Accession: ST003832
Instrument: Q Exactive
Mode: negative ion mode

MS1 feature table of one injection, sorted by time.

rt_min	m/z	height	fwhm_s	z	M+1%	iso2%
9.03	203.020	2.4e5	9	-	-	-
9.03	238.979	2.1e5	13	-	-	-
9.03	321.081	1.2e5	16	-	-	-
9.03	345.028	1.1e5	16	-	-	-
9.03	266.060	8.6e4	10	-	-	-
9.03	335.027	8.6e4	6	-	-	-
9.03	426.071	8.3e4	7	1	14	-
9.03	145.051	7.8e4	6	-	-	-
9.03	495.081	5.2e4	9	-	-	-
9.03	363.074	4.5e4	4	-	-	-
9.06	313.024	5.2e5	3	1	10	3
9.06	281.058	1.0e5	4	-	-	-
9.06	135.026	9.2e4	6	-	-	-
9.06	353.073	8.6e4	21	-	-	-
9.06	329.016	8.2e4	4	-	-	-
9.06	363.057	7.4e4	13	-	-	-
9.06	333.045	6.4e4	21	-	-	-
9.06	382.551	6.1e4	4	-	-	-
9.06	445.044	5.9e4	4	-	-	-
9.06	171.030	5.2e4	7	-	-	-
9.06	538.083	4.6e4	3	-	-	-
9.06	275.089	4.4e4	7	-	-	-
9.06	396.080	4.3e4	9	-	-	-
9.08	343.029	7.3e4	7	-	-	-
9.08	397.026	7.0e4	4	-	-	-
9.08	448.079	4.1e4	7	-	-	-
9.08	346.057	5.3e5	9	1	12	-
9.08	348.063	5.2e5	6	-	-	-
9.08	341.073	3.4e5	6	1	9	20
9.08	278.999	2.8e5	4	-	-	-
9.08	363.039	2.2e5	10	-	-	-
9.08	193.024	1.8e5	21	-	-	-
9.08	371.084	1.8e5	4	-	-	-
9.08	357.028	1.8e5	9	-	-	-
9.08	382.064	1.6e5	10	-	-	-
9.08	379.070	1.6e5	9	-	-	-
9.08	435.079	1.5e5	17	1	33	-
9.08	232.984	1.3e5	6	-	-	-
9.08	327.034	1.3e5	6	1	12	68
9.08	233.067	1.3e5	14	-	-	-
